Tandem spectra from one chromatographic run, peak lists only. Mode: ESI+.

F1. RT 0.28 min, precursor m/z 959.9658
959.9634 | 100
534.9025 | 12
406.7998 | 10
593.9816 | 10
666.8598 | 10
957.9935 | 9
365.0590 | 9
681.5986 | 8
392.0001 | 8
446.9619 | 7
850.7315 | 7
418.9945 | 7
573.1346 | 7
322.7993 | 6
410.9213 | 6
850.0513 | 6
187.9163 | 5
584.8589 | 5
625.8599 | 5
338.9220 | 5
729.9227 | 5
290.9243 | 4

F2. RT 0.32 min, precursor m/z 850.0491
808.0021 | 100
808.9937 | 14
245.9338 | 11
350.9753 | 10
254.9742 | 10
149.9471 | 9
364.4004 | 8
175.9962 | 8
279.8923 | 8
365.1075 | 8
758.4191 | 8
617.9739 | 8
395.9174 | 7
431.9397 | 7
431.9712 | 7
560.7816 | 7
391.9340 | 7
246.9198 | 7
276.9748 | 7
809.0552 | 7
228.9229 | 6
341.9423 | 6

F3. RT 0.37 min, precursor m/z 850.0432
807.9978 | 100
808.9870 | 16
245.9274 | 11
431.9608 | 10
585.7838 | 10
656.9896 | 10
348.9604 | 9
236.9691 | 9
637.2281 | 9
579.8289 | 8
210.9513 | 8
319.9388 | 8
389.7390 | 8
243.9359 | 7
471.9580 | 7
548.7110 | 7
639.0294 | 7
807.8490 | 7
808.1005 | 7
543.9592 | 7
722.5610 | 7
212.9150 | 7

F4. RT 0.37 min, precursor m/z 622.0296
622.0325 | 100
336.3945 | 18
378.9113 | 15
227.9954 | 14
413.9793 | 14
418.8740 | 14
620.2309 | 14
455.9929 | 13
400.9710 | 12
478.1535 | 12
211.9303 | 12
267.9369 | 11
315.9346 | 10
393.9704 | 9
399.8035 | 9
287.9475 | 8
474.8128 | 8
250.9354 | 8
478.9818 | 8
209.9484 | 7
226.9597 | 7
266.9341 | 7

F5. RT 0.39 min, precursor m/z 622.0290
622.0292 | 100
540.0021 | 47
182.9636 | 14
393.9781 | 13
568.3864 | 13
206.9703 | 11
413.9740 | 9
164.9652 | 9
392.3652 | 8
352.0161 | 8
276.9270 | 7
250.9099 | 6
349.9679 | 6
415.9799 | 6
455.9938 | 6
496.6526 | 6
494.0070 | 6

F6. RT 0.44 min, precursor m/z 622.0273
622.0339 | 100
292.9302 | 13
245.9326 | 11
565.7170 | 9
315.1359 | 9
352.9390 | 9
447.0550 | 9
393.9712 | 8
309.1407 | 8
488.7123 | 7
455.9916 | 6
542.1586 | 6
185.9498 | 6
331.9450 | 6
337.1002 | 6
559.0424 | 6
595.9954 | 6
245.8849 | 6
406.2538 | 6
453.3994 | 6
418.9725 | 6
289.9722 | 5

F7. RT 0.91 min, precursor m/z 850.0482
808.0042 | 100
850.0438 | 17
675.9859 | 13
431.9512 | 13
431.9208 | 11
715.6525 | 11
412.9307 | 11
227.9087 | 10
245.9205 | 10
244.9097 | 10
299.8883 | 10
348.9516 | 10
411.9380 | 9
436.9715 | 9
668.6427 | 9
412.9101 | 9
563.9637 | 9
686.7216 | 9
349.9769 | 8
240.9706 | 8
603.8542 | 8
246.9224 | 8

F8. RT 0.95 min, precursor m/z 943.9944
943.9917 | 100
767.5593 | 13
427.4749 | 9
299.9216 | 9
764.4547 | 6
411.9531 | 4
676.7289 | 4

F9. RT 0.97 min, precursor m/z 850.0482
807.9952 | 100
850.0496 | 28
319.9585 | 13
583.9832 | 13
678.5321 | 11
359.9854 | 10
543.9668 | 10
209.9376 | 10
228.9080 | 9
317.9494 | 8
809.0043 | 8
675.9890 | 8
781.6849 | 8
411.9853 | 7
436.9414 | 7
653.1036 | 7
501.0501 | 7
239.1557 | 6
655.9593 | 6
653.3228 | 5
563.9636 | 4

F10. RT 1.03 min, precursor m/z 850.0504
808.0023 | 100
337.9411 | 10
676.0046 | 8
693.9992 | 8
658.5744 | 8
317.9418 | 7
619.8397 | 7
244.9296 | 7
462.0236 | 7
239.0981 | 6
750.7015 | 5
469.9618 | 5
703.7537 | 5
808.9900 | 5
399.9677 | 5
449.9663 | 4
809.9949 | 4

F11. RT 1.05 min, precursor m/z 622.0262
622.0326 | 100
539.9777 | 13
540.0153 | 11
269.9398 | 9
244.9229 | 9
410.8516 | 9
577.9435 | 9
212.9140 | 8
393.9861 | 8
415.9850 | 8
616.1336 | 8
476.9715 | 7
230.9322 | 7
558.0302 | 5
617.8055 | 4

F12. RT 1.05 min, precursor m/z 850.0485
808.0026 | 100
808.9962 | 16
246.9350 | 12
299.9175 | 10
355.3888 | 9
716.2603 | 9
850.0513 | 9
186.0391 | 9
297.9274 | 8
739.7220 | 8
504.9487 | 8
656.9934 | 8
359.9451 | 7
599.9564 | 7
807.2803 | 7
563.9369 | 7
676.9566 | 7
810.0206 | 7
355.7395 | 6
675.9821 | 6
828.0200 | 6
764.6641 | 5

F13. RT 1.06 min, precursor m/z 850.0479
808.0107 | 100
809.0057 | 21
850.0395 | 19
808.9830 | 17
730.7575 | 15
563.9783 | 15
245.9454 | 13
564.9639 | 12
227.9293 | 11
370.9737 | 10
321.9302 | 10
628.7233 | 10
541.8297 | 9
175.9790 | 9
637.9664 | 9
675.9928 | 9
690.6082 | 9
332.9789 | 8
718.6907 | 8
635.7625 | 8
667.0610 | 8
771.6721 | 8

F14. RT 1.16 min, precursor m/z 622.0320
622.0252 | 100
558.0155 | 22
329.9638 | 14
182.9657 | 13
222.9608 | 13
477.9771 | 13
269.9322 | 12
431.1198 | 12
479.0019 | 12
391.0450 | 10
539.9796 | 10
420.9688 | 10
541.0002 | 9
505.2978 | 9
425.9404 | 8
600.0453 | 8
185.9496 | 8
308.8731 | 8
581.1043 | 8
243.9364 | 6
288.9354 | 6
415.9753 | 5

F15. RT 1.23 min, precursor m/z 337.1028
337.1034 | 100
291.0062 | 14
150.0673 | 14
216.9022 | 12
219.8583 | 11
230.8685 | 11
298.8792 | 10
257.8601 | 10
222.9907 | 10
159.9646 | 9
134.0168 | 9
226.9459 | 8
203.1044 | 7
139.0184 | 6
326.8753 | 4
163.0757 | 4

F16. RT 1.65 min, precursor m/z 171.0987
171.0983 | 100
149.9701 | 17
125.9880 | 7
130.0064 | 7
131.9277 | 6
148.0154 | 6
131.9498 | 5

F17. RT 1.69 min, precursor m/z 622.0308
622.0308 | 100
329.3329 | 13
353.8030 | 13
268.9993 | 12
217.9909 | 10
346.3560 | 9
492.8886 | 9
329.9594 | 9
374.0471 | 9
474.8764 | 9
540.0338 | 9
433.4391 | 8
211.9313 | 8
476.9935 | 7
167.9389 | 7
201.9862 | 7
244.9263 | 7
270.9860 | 7
321.1977 | 7
560.0013 | 7
246.9206 | 6
393.9507 | 6

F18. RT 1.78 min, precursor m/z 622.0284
622.0305 | 100
413.9651 | 18
595.4601 | 17
211.0578 | 15
206.9479 | 14
359.3632 | 14
246.9157 | 13
204.9906 | 11
287.9483 | 10
431.9551 | 10
329.9391 | 9
189.9618 | 8
382.8419 | 8
354.9351 | 8
495.9975 | 8
243.9369 | 6
311.9500 | 5

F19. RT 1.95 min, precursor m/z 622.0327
622.0278 | 100
540.0103 | 15
222.0128 | 11
290.9278 | 11
435.0922 | 10
302.0788 | 9
331.9082 | 9
538.9872 | 8
145.0164 | 8
267.9400 | 8
392.2335 | 8
404.4835 | 8
499.2153 | 8
287.9514 | 8
466.9556 | 8
470.8798 | 8
567.2968 | 8
285.9523 | 7
438.9402 | 7
185.9493 | 7
274.9336 | 7
455.9900 | 7

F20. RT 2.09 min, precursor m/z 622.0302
622.0333 | 100
287.9597 | 13
294.8112 | 12
245.9372 | 11
274.9336 | 11
450.8518 | 10
569.9830 | 9
164.9170 | 9
289.9364 | 9
434.8260 | 8
125.9933 | 7
438.0442 | 7
476.0091 | 7
227.9205 | 7
522.5676 | 7
322.7365 | 6
206.8495 | 5
332.7950 | 5
449.9792 | 5

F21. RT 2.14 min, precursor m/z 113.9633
113.9650 | 100
90.9478 | 33

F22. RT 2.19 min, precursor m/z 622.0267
622.0304 | 100
245.9402 | 16
540.0128 | 14
404.8203 | 12
455.9805 | 12
350.3026 | 11
413.9771 | 11
414.9835 | 11
524.7742 | 11
426.9054 | 11
502.0161 | 11
329.9643 | 10
246.9216 | 9
289.9470 | 9
419.9831 | 9
185.0429 | 8
461.8495 | 8
290.9278 | 7
352.9429 | 6
368.7586 | 5

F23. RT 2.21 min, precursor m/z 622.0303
622.0255 | 100
248.8914 | 11
540.0167 | 10
391.8991 | 10
470.8531 | 10
470.7340 | 8
498.0921 | 8
507.3596 | 7
402.8457 | 7
186.0130 | 6
348.9691 | 6
393.8227 | 6
475.9980 | 6
165.0280 | 6
246.8498 | 6
332.9612 | 6
386.8120 | 5
400.9220 | 5
477.8960 | 5
478.9902 | 5
269.9333 | 5
190.9563 | 4

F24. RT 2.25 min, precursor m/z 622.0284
622.0284 | 100
534.1262 | 12
411.8555 | 11
331.9388 | 10
210.9602 | 10
605.2729 | 10
267.0032 | 9
511.8166 | 8
539.8456 | 8
256.9401 | 8
449.3609 | 8
535.7969 | 8
194.9235 | 7
393.9995 | 7
299.0573 | 7
224.9570 | 6
309.9562 | 6
319.9095 | 6
393.9516 | 6
302.1899 | 6
539.9977 | 6
455.9928 | 5

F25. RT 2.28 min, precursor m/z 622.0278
622.0253 | 100
538.5103 | 19
191.9553 | 14
552.0157 | 13
245.9388 | 12
590.4656 | 12
309.9522 | 11
267.9418 | 11
261.9349 | 10
393.9648 | 10
229.9182 | 10
311.9475 | 10
405.3444 | 10
270.9465 | 9
542.0162 | 9
212.9127 | 8
422.8011 | 8
504.9406 | 7
560.0126 | 7
489.0712 | 7
333.9451 | 6
380.1282 | 6

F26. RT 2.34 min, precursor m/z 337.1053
337.1050 | 100
300.9163 | 13
313.0257 | 12
251.1002 | 11
299.9240 | 11
170.8588 | 11
306.8972 | 11
97.9895 | 11
270.9902 | 10
318.9626 | 10
335.0814 | 9
200.0270 | 8
285.9616 | 8
312.3787 | 8
301.1422 | 7
238.0020 | 7
247.0253 | 7
307.0428 | 7
299.1203 | 6
318.8940 | 6
125.0308 | 6

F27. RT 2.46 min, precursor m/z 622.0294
622.0275 | 100
331.9671 | 25
267.9463 | 18
476.9920 | 15
373.9662 | 14
399.4075 | 13
344.8604 | 12
248.9097 | 11
357.8477 | 11
321.9388 | 10
334.9232 | 10
467.8491 | 10
483.0031 | 10
242.0654 | 10
280.9048 | 10
185.9495 | 9
490.8080 | 9
565.9698 | 9
126.0128 | 8
242.9290 | 8
247.9320 | 8
298.8611 | 8

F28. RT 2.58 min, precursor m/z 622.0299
622.0278 | 100
600.9635 | 13
332.9392 | 12
541.4200 | 12
597.9688 | 11
600.8218 | 10
608.3661 | 10
289.9448 | 9
451.3208 | 9
395.4404 | 8
580.2590 | 8
286.8835 | 8
319.1480 | 7
477.9914 | 7
300.1689 | 7
558.0078 | 7
521.0206 | 7
600.0333 | 7
246.8834 | 6
510.7680 | 6
229.9214 | 6
477.0359 | 6

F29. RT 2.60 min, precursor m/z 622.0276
622.0320 | 100
496.9803 | 12
620.0005 | 11
540.0140 | 10
347.8177 | 9
232.9177 | 9
309.9627 | 9
186.9648 | 8
267.9426 | 8
458.8419 | 8
332.9752 | 7
477.9942 | 7
229.9383 | 7
317.8952 | 7
353.9635 | 7
456.9735 | 6
547.1688 | 6
608.9718 | 6
617.1136 | 6
247.9172 | 6
310.0378 | 6
413.9805 | 6

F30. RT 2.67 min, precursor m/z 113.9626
113.9642 | 100
90.9476 | 13
103.0126 | 11
100.0278 | 6
108.9585 | 5
100.9429 | 3

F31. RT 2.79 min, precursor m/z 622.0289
622.0332 | 100
540.0018 | 17
500.8941 | 16
581.0535 | 13
208.9282 | 12
336.9841 | 11
290.9233 | 10
541.9761 | 10
210.9233 | 10
558.0302 | 10
478.0424 | 9
392.8428 | 9
441.8914 | 9
602.1557 | 9
245.9287 | 8
373.2205 | 8
148.9976 | 8
224.9153 | 8
245.9516 | 8
558.0699 | 8
521.2295 | 8
528.8748 | 8

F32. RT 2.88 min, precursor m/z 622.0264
622.0328 | 100
540.0102 | 15
352.9331 | 14
299.9290 | 13
164.9973 | 12
393.9653 | 11
241.9269 | 10
251.9605 | 10
212.9163 | 9
332.9466 | 9
375.8615 | 9
571.6606 | 9
245.9471 | 7
287.9605 | 7
351.9563 | 7
540.0795 | 7
558.0375 | 7
476.9951 | 7

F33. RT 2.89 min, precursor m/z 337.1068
337.1047 | 100
298.9570 | 11
271.1039 | 9
270.9637 | 8
213.0296 | 7
301.0335 | 7
251.0436 | 7
195.1003 | 6
214.0337 | 6
322.1335 | 6
329.1945 | 5
277.0292 | 5
158.9054 | 5
294.9767 | 4

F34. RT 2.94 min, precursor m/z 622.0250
622.0296 | 100
397.0813 | 13
267.9405 | 12
269.9346 | 12
349.8900 | 10
365.0178 | 10
539.9982 | 10
559.0846 | 10
493.0101 | 9
547.7969 | 9
558.0287 | 9
521.4978 | 8
353.9553 | 7
596.8500 | 7
228.9115 | 7
341.9030 | 7
411.9358 | 7
557.2858 | 7
477.9957 | 6
309.9544 | 6
477.9686 | 5

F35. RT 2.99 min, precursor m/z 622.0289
622.0276 | 100
317.0627 | 22
476.0254 | 19
522.7045 | 17
145.0456 | 15
229.9227 | 15
477.9790 | 15
463.3386 | 14
488.4612 | 14
431.3364 | 14
455.9749 | 13
267.9323 | 12
227.9524 | 12
336.7575 | 12
471.3680 | 12
550.4877 | 11
398.0104 | 11
145.0665 | 10
507.9325 | 10
186.9626 | 10
543.8577 | 10
539.9597 | 10

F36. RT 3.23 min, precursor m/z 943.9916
943.9904 | 100
634.6537 | 19
129.0511 | 14
777.1273 | 14
568.9697 | 13
829.6691 | 12
828.2178 | 12
406.2079 | 10
625.2077 | 10
627.6546 | 10
653.1246 | 9
658.7295 | 9
744.7103 | 9
912.4124 | 9
865.6704 | 8
898.6724 | 7
663.7992 | 6

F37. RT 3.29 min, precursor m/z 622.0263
622.0355 | 100
269.9392 | 17
334.9301 | 14
339.0863 | 13
393.9698 | 11
519.8095 | 10
569.3651 | 10
552.3906 | 10
557.9674 | 8
568.9219 | 8
245.9366 | 8
619.9865 | 8
497.0095 | 7
581.7904 | 7
231.9405 | 7
559.0108 | 7
247.9075 | 7
455.9899 | 7
551.5074 | 7
426.8040 | 6
437.0791 | 6
539.9844 | 6

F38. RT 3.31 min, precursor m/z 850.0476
808.0013 | 100
808.9932 | 18
473.9656 | 12
607.9622 | 11
524.9154 | 10
846.1951 | 10
246.9223 | 9
252.8359 | 9
435.9338 | 9
559.1237 | 9
807.8847 | 9
155.9797 | 9
358.9253 | 9
455.8140 | 9
182.9668 | 8
809.0364 | 8
595.9247 | 7
610.6649 | 7
676.9956 | 7
543.9427 | 6
185.9465 | 6
563.9868 | 6

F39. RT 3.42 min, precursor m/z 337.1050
337.1042 | 100
298.0160 | 17
325.0651 | 12
278.0261 | 11
206.9663 | 10
221.0482 | 10
235.9303 | 10
291.8506 | 9
111.0757 | 8
226.9690 | 8
309.6676 | 8
149.0937 | 8
256.9036 | 8
248.8806 | 7
271.8673 | 7
332.2115 | 7
224.9470 | 6
212.9709 | 6

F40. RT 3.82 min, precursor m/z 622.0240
622.0270 | 100
539.9956 | 21
479.9288 | 18
553.8607 | 18
454.4540 | 16
529.0161 | 15
592.0002 | 15
531.5099 | 14
291.9131 | 13
533.9726 | 12
540.0311 | 12
513.9335 | 11
549.0015 | 11
521.3398 | 11
527.4977 | 11
543.0184 | 11
274.9456 | 10
478.0040 | 10
564.0208 | 10
470.1814 | 10
503.8773 | 10
504.7834 | 10

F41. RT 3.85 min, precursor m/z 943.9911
943.9968 | 100
790.9080 | 15
559.8373 | 15
542.8623 | 14
482.9898 | 13
923.0095 | 13
941.4634 | 13
173.0813 | 13
825.2204 | 12
347.1013 | 11
634.6320 | 10
843.8658 | 10
727.7849 | 9
417.9165 | 9
794.2939 | 8
825.6537 | 8
869.8181 | 8
758.5828 | 7
760.0362 | 7
787.7391 | 6

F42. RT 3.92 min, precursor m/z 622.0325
622.0311 | 100
171.0118 | 12
568.0107 | 11
565.9648 | 9
468.9368 | 9
147.0523 | 8
375.8809 | 8
268.9820 | 7
555.4227 | 7
443.8809 | 7
195.9930 | 7
591.9777 | 7
461.5263 | 7
306.8260 | 6
525.5027 | 6
538.5086 | 6
580.5083 | 6
227.9305 | 6
271.9156 | 6
311.9711 | 6
323.1306 | 6
269.9549 | 6

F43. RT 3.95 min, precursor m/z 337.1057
337.1060 | 100
278.3484 | 12
301.1360 | 9
184.0260 | 8
251.0036 | 8
183.0132 | 7
290.9323 | 7
236.0387 | 7
248.1064 | 7
258.9359 | 7
227.0921 | 6
330.4083 | 6
150.9707 | 6
254.9888 | 6
327.0374 | 6
216.9495 | 6
250.9386 | 6
265.8813 | 6
264.9975 | 5
283.0344 | 5
159.1061 | 5
295.1271 | 5

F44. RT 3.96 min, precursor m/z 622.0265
622.0285 | 100
246.9174 | 19
281.9150 | 15
394.9648 | 13
205.9609 | 11
549.1025 | 11
306.9358 | 9
227.9333 | 9
452.6701 | 9
539.8492 | 9
585.1599 | 9
249.9037 | 9
288.9246 | 9
477.9720 | 9
319.0485 | 8
202.9846 | 8
291.8798 | 8
369.0998 | 8
413.9829 | 8
499.2734 | 8
588.1295 | 7
174.8859 | 7

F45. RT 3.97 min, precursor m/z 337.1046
337.1058 | 100
259.9646 | 9
317.9635 | 8
242.9419 | 8
207.9252 | 7
221.9995 | 7
280.9501 | 7
327.9085 | 7
330.9171 | 7
331.2100 | 7
279.1222 | 6
332.9626 | 6
261.0167 | 6
299.0391 | 6
327.2878 | 6
335.1550 | 6
335.1839 | 6
315.1275 | 6
168.9514 | 6
216.9260 | 6
237.0359 | 5
253.9711 | 5

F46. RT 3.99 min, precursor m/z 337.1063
337.1046 | 100
179.0196 | 12
311.2766 | 11
186.9873 | 11
290.9725 | 10
330.9573 | 10
101.0588 | 10
315.1054 | 10
297.1148 | 9
322.0823 | 9
168.0252 | 9
295.8910 | 9
97.9905 | 8
309.1469 | 8
307.2159 | 8
320.7196 | 8
247.0473 | 7
293.9821 | 7
308.8946 | 7
335.1452 | 7
242.9578 | 7
74.9279 | 6

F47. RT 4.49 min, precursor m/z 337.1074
337.1028 | 100
84.0503 | 14
205.0180 | 11
260.9168 | 10
329.1936 | 8
335.1985 | 7
124.0864 | 7
272.8832 | 7
334.1487 | 7
323.2259 | 6
288.0477 | 6
259.0103 | 5

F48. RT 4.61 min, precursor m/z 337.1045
337.1047 | 100
167.1398 | 15
242.9587 | 13
284.9674 | 12
175.0205 | 11
284.9961 | 11
280.0160 | 11
252.9329 | 10
273.9014 | 10
308.9095 | 10
310.9174 | 9
307.9160 | 9
191.0235 | 8
313.9352 | 7
225.0898 | 7
283.0376 | 6
331.9894 | 5

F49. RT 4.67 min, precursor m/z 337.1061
337.1074 | 100
253.9930 | 20
163.0359 | 12
281.1738 | 11
298.9160 | 11
158.9285 | 11
216.9602 | 11
294.9484 | 10
291.1534 | 9
310.2072 | 9
189.0438 | 8
237.0211 | 8
312.9972 | 8
277.0776 | 8
123.1152 | 8
265.0549 | 8
335.2210 | 7
261.0573 | 5
302.0645 | 5

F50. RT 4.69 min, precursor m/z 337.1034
337.1075 | 100
263.1776 | 13
253.8315 | 9
255.8687 | 8
190.0972 | 7
249.1075 | 6
249.9723 | 6
314.9822 | 5
276.9361 | 5
331.2116 | 5
269.0734 | 5
310.0193 | 5
207.1010 | 5
236.0188 | 4
314.0053 | 4
317.8290 | 4
288.9214 | 4
295.0830 | 4
334.8665 | 4
197.0450 | 4
239.0584 | 4
262.8831 | 4

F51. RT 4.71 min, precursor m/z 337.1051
337.1010 | 100
179.9165 | 13
276.9572 | 11
213.0532 | 10
236.0392 | 10
295.8876 | 10
257.0388 | 8
300.1017 | 8
313.1023 | 8
335.0401 | 8
252.9728 | 8
222.0390 | 7
284.9953 | 7
305.1801 | 6
207.0603 | 6
294.9575 | 6
222.1253 | 5
240.8993 | 5
335.1537 | 5
332.6650 | 5
297.0133 | 4

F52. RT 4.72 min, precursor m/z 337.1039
337.1036 | 100
306.9547 | 14
298.0034 | 12
252.1009 | 12
335.0603 | 10
278.1466 | 10
150.0623 | 9
162.0192 | 9
269.0323 | 9
207.0585 | 9
311.9694 | 9
184.8796 | 8
290.8929 | 8
307.9898 | 8
279.9005 | 8
178.9269 | 7
258.8930 | 7
277.1455 | 7
295.1668 | 7
335.1904 | 7
319.2861 | 6
261.0656 | 6

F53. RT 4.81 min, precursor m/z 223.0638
223.0673 | 100
207.0322 | 74
209.0092 | 35
213.9268 | 30
159.9832 | 22
117.0727 | 17
187.0171 | 14
195.0257 | 14
212.0049 | 14
167.9710 | 13
98.9747 | 12
111.0680 | 11
190.9998 | 11
194.9971 | 11
165.9618 | 10
177.9557 | 10
164.9805 | 10
210.0168 | 10
139.9550 | 8
141.9581 | 8
177.0616 | 8
84.9591 | 7

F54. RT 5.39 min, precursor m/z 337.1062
337.1046 | 100
224.9339 | 15
297.1457 | 13
136.0354 | 12
139.0107 | 12
233.1070 | 12
257.0489 | 12
290.8745 | 11
185.0509 | 11
124.0843 | 10
251.1220 | 10
248.9605 | 10
180.9871 | 9
246.0793 | 9
288.9278 | 9
308.8762 | 9
317.8378 | 9
330.9231 | 9
332.9507 | 8
232.8744 | 8
244.9738 | 7
285.0715 | 5

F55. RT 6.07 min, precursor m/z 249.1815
249.1816 | 100
95.0499 | 16
191.1032 | 15
143.9929 | 14
223.0290 | 14
111.0444 | 12
213.1618 | 12
192.9805 | 11
226.9748 | 11
207.9801 | 11
208.9482 | 10
218.0309 | 9
166.9759 | 9
191.0240 | 9
247.0700 | 9
224.9570 | 8
230.0614 | 8
116.9855 | 7
213.9662 | 7
124.0864 | 6
190.9326 | 5
185.9226 | 5

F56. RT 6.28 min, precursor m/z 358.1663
358.1641 | 100
219.0764 | 16
170.0333 | 13
185.9299 | 12
180.9470 | 10
153.0084 | 9
201.0387 | 9
264.9640 | 9
309.9019 | 8
294.9705 | 8
307.8916 | 8
317.1833 | 8
228.0204 | 8
237.0297 | 8
315.0633 | 7
191.0257 | 6
239.0883 | 6
334.8335 | 6

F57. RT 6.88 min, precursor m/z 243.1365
243.1330 | 100
197.9230 | 13
149.1319 | 11
189.0419 | 11
178.0075 | 10
158.0124 | 10
150.0455 | 9
195.9569 | 9
148.9836 | 9
195.9882 | 9
137.9519 | 9
218.0194 | 9
185.0237 | 8
237.9521 | 8
174.9042 | 8
177.9540 | 8
177.0198 | 7
160.9495 | 7
117.9196 | 7
130.9470 | 7
157.0195 | 7
172.9309 | 7

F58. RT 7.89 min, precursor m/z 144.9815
121.9661 | 100
144.9832 | 70
133.9599 | 13
123.9722 | 8
84.9591 | 7
102.0731 | 6

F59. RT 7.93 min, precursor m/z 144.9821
121.9660 | 100
144.9809 | 62
131.9597 | 16
102.9709 | 10
84.9597 | 4

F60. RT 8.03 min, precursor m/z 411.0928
411.0984 | 100
394.9333 | 8
290.9750 | 8
248.1224 | 7
299.9758 | 6
329.1397 | 6
115.9991 | 6
350.8320 | 6
381.8928 | 6
254.1445 | 6
356.8712 | 5
363.7800 | 5
347.9596 | 4
374.9915 | 4
218.9541 | 4
376.8449 | 4
390.0022 | 4
368.9611 | 4
407.1767 | 3
363.4095 | 3

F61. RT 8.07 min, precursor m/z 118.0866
118.0857 | 100
98.0199 | 14

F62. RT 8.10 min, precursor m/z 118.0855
118.0858 | 100
85.9459 | 25

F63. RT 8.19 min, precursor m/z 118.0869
118.0860 | 100
112.9551 | 8

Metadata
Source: Citrus medica
Instrument: maXis 4G
Strain: Citron
Extract: ethanol
Material: leaf
Dataset: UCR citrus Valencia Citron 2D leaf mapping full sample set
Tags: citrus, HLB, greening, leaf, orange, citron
